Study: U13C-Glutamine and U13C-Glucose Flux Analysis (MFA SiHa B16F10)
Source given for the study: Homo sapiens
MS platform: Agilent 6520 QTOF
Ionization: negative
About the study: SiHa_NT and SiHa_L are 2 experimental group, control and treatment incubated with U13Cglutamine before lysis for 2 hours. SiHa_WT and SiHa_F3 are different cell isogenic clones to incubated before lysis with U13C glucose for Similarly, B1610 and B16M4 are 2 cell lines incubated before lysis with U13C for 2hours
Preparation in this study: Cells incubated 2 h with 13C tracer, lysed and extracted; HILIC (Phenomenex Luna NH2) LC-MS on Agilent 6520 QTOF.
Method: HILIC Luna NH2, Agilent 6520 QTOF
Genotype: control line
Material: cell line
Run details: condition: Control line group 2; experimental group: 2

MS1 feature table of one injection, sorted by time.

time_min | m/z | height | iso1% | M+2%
15.05 | 473.286 | 1.4e3 | - | -
15.06 | 174.059 | 2.0e3 | - | -
15.06 | 233.925 | 1.8e3 | - | -
15.06 | 235.179 | 1.1e3 | - | -
15.06 | 261.126 | 1.1e3 | - | -
15.10 | 193.056 | 1.1e3 | - | -
15.13 | 433.293 | 1.8e3 | - | -
15.16 | 239.016 | 2.1e3 | - | -
15.18 | 310.900 | 1.7e3 | - | -
15.18 | 198.962 | 1.2e3 | - | -
15.18 | 146.033 | 1.2e3 | - | -
15.20 | 806.988 | 3.6e3 | - | -
15.20 | 983.000 | 3.4e3 | - | -
15.20 | 691.975 | 1.7e3 | - | -
15.21 | 442.114 | 3.2e3 | - | -
15.21 | 216.921 | 1.1e3 | - | -
15.21 | 345.087 | 1.1e3 | - | -
15.23 | 351.042 | 1.0e3 | - | -
15.25 | 325.020 | 1.3e3 | - | -
15.28 | 274.090 | 2.1e3 | - | -
15.30 | 431.229 | 1.6e3 | - | -
15.30 | 351.047 | 1.3e3 | - | -
15.30 | 285.048 | 1.3e3 | - | -
15.31 | 272.089 | 4.0e3 | - | -
15.31 | 304.064 | 1.2e3 | - | -
15.31 | 343.213 | 1.1e3 | - | -
15.31 | 288.065 | 1.1e3 | - | -
15.33 | 154.028 | 1.9e3 | - | -
15.33 | 372.021 | 1.7e3 | 36 | -
15.33 | 667.188 | 1.3e3 | - | -
15.33 | 325.025 | 1.2e3 | - | -
15.33 | 366.014 | 1.1e3 | - | -
15.35 | 332.072 | 3.1e3 | - | -
15.35 | 352.046 | 2.9e3 | - | -
15.35 | 376.032 | 2.0e3 | - | -
15.35 | 128.035 | 1.1e3 | - | -
15.35 | 391.008 | 1.1e3 | - | -
15.38 | 275.104 | 2.4e3 | - | -
15.38 | 143.046 | 2.3e3 | - | -
15.38 | 177.035 | 2.0e3 | - | -
